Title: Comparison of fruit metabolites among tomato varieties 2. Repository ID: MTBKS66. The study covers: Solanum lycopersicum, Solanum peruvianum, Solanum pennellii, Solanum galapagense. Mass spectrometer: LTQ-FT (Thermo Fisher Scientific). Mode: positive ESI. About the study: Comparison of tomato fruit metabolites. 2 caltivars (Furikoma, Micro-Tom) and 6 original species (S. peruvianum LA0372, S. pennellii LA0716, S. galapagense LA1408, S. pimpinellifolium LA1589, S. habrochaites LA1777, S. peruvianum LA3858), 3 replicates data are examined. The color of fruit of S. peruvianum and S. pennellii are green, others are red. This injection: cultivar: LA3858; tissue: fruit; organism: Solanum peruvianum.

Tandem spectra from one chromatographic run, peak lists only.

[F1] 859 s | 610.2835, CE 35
578.2351; 39 | 449.2040; 90 | 448.2531; 55 | 437.1405; 15 | 398.1900; 100 | 397.2151; 47 | 369.3087; 13 | 366.2388; 13 | 236.1593; 8 | 195.0588; 14

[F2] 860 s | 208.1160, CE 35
191.0490; 16 | 190.0948; 36 | 180.1815; 13 | 166.9792; 100 | 162.0520; 15 | 152.1984; 46 | 151.0570; 28 | 138.1431; 32 | 134.0756; 31 | 133.1563; 17

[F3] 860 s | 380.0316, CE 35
311.9190; 100

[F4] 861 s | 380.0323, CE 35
311.9639; 100

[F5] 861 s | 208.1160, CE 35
190.0462; 12 | 184.9231; 9 | 167.0314; 52 | 166.0859; 6 | 162.1029; 6 | 152.0984; 14 | 151.0842; 7 | 138.1246; 18 | 121.1151; 100 | 89.1059; 6

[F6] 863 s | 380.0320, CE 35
311.9320; 100

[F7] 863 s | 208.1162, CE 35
199.0115; 19 | 190.1540; 34 | 184.9775; 15 | 167.0763; 73 | 166.1307; 9 | 162.0732; 15 | 152.0958; 30 | 148.9627; 11 | 146.1001; 9 | 121.1506; 100

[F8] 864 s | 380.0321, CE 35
311.9381; 100

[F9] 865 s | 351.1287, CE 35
315.1561; 11 | 251.0186; 22 | 233.0500; 100 | 217.0032; 39 | 215.0457; 56 | 175.2275; 53 | 171.1179; 15 | 159.0764; 8 | 141.0728; 8 | 117.1329; 15

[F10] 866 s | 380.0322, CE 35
311.9398; 100

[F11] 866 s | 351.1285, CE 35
297.1445; 11 | 259.0658; 8 | 250.9496; 21 | 233.0125; 100 | 217.1502; 33 | 215.1049; 47 | 187.0995; 10 | 175.0677; 55 | 171.1378; 13 | 159.1322; 9

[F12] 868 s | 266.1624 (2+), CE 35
310.1816; 15 | 257.7698; 100 | 222.1307; 18
